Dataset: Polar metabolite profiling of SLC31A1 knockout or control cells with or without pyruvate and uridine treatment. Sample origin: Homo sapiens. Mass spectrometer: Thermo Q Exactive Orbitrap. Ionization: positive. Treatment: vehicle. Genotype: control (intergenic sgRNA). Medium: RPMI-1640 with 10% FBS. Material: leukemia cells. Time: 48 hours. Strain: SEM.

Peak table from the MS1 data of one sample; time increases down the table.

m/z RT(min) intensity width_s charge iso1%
539.847 17.92 2.5e5 22 - -
274.791 17.92 2.3e5 29 - -
781.296 17.92 2.2e5 16 - -
824.760 17.92 2.1e5 23 - -
249.965 17.92 2.0e5 23 - -
210.943 17.92 1.7e5 10 - -
100.752 17.92 1.4e5 26 - -
594.803 17.95 3.7e5 20 - -
729.788 17.95 3.0e5 22 - -
380.848 17.95 2.6e5 15 - -
854.286 17.95 2.6e5 19 2 87
72.758 17.95 2.2e5 25 - -
960.251 17.95 1.9e5 16 - -
750.294 17.95 1.8e5 20 - -
612.865 17.95 1.7e5 13 - -
413.265 17.95 1.6e5 31 - -
697.315 17.95 1.5e5 29 - -
908.777 17.95 1.5e5 10 - -
801.809 17.97 3.9e5 23 - -
655.829 17.97 3.8e5 26 - -
356.912 17.97 3.8e5 23 - -
170.950 17.97 3.7e5 28 - -
637.792 17.97 2.9e5 26 - -
812.299 17.97 2.9e5 16 - -
128.966 17.97 2.6e5 29 - -
889.740 17.97 2.3e5 23 - -
590.852 17.97 1.9e5 9 - -
644.336 17.97 1.5e5 7 - -
73.196 17.97 1.5e5 9 - -
85.219 17.97 1.1e5 20 - -
75.199 17.97 1.1e5 25 - -
408.868 17.97 9.5e4 16 - -
709.778 18.00 3.7e5 19 - -
168.938 18.00 2.5e5 7 - -
659.774 18.00 2.2e5 29 - -
770.305 18.00 2.1e5 23 - -
721.773 18.00 2.0e5 28 1 60
484.894 18.00 1.9e5 40 - -
941.712 18.00 1.2e5 16 - -
378.878 18.00 1.0e5 40 - -
234.933 18.02 3.1e5 31 - -
235.015 18.02 2.6e5 15 - -
751.767 18.02 2.0e5 25 - -
275.033 18.02 1.9e5 12 - -
286.928 18.02 1.8e5 38 - -
949.259 18.02 1.7e5 7 2 90
466.885 18.04 2.5e5 26 - -
296.926 18.04 1.8e5 21 - -
273.167 18.04 1.4e5 16 - -
84.962 18.04 1.2e5 29 - -
122.096 18.04 9.6e4 15 - -
120.065 18.04 9.6e4 27 - -
185.092 18.07 1.2e5 124 - -
82.026 18.09 3.3e5 7 - -
234.820 18.09 1.6e5 9 - -
170.096 18.09 1.5e5 28 - -
86.060 18.09 5.6e4 9 - -
123.055 18.12 2.0e5 16 - -
168.938 18.12 1.8e5 7 - -
89.107 18.12 1.2e5 26 - -
180.964 18.14 2.8e5 31 - -
124.087 18.14 1.4e5 121 - -
226.936 18.14 1.2e5 15 - -
206.943 18.14 6.9e4 21 - -
102.128 18.14 6.4e4 32 - -
90.055 18.14 5.0e4 10 - -
144.982 18.17 1.0e5 114 - -
226.905 18.17 9.2e4 18 - -
166.097 18.17 5.5e4 85 - -
524.820 18.19 3.7e5 15 - -
714.762 18.19 2.1e5 13 - -
838.757 18.19 1.8e5 10 - -
626.834 18.19 1.4e5 15 - -
736.744 18.19 1.3e5 15 - -
777.792 18.19 1.2e5 7 - -
780.706 18.19 1.1e5 10 - -
112.039 18.19 1.0e5 9 - -
163.133 18.19 5.8e4 110 - -
188.092 18.19 4.8e4 110 - -
564.836 18.22 3.9e5 13 - -
546.803 18.22 3.5e5 10 - -
608.776 18.22 2.6e5 13 - -
692.778 18.22 2.4e5 13 - -
816.780 18.22 2.3e5 13 - -
710.816 18.22 2.0e5 12 - -
900.761 18.22 1.9e5 10 - -
984.744 18.22 1.4e5 12 - -
776.759 18.22 1.2e5 10 - -
433.329 18.22 7.2e4 116 - -
315.174 18.22 5.4e4 36 - -
648.817 18.24 4.0e5 15 - -
732.799 18.24 3.9e5 12 - -
670.800 18.24 3.5e5 13 - -
630.780 18.24 2.8e5 15 - -
608.802 18.24 2.7e5 15 - -
652.763 18.24 2.5e5 13 - -
674.740 18.24 2.1e5 13 - -
754.777 18.24 2.0e5 12 - -
436.840 18.24 2.0e5 9 - -
922.746 18.24 1.7e5 10 - -
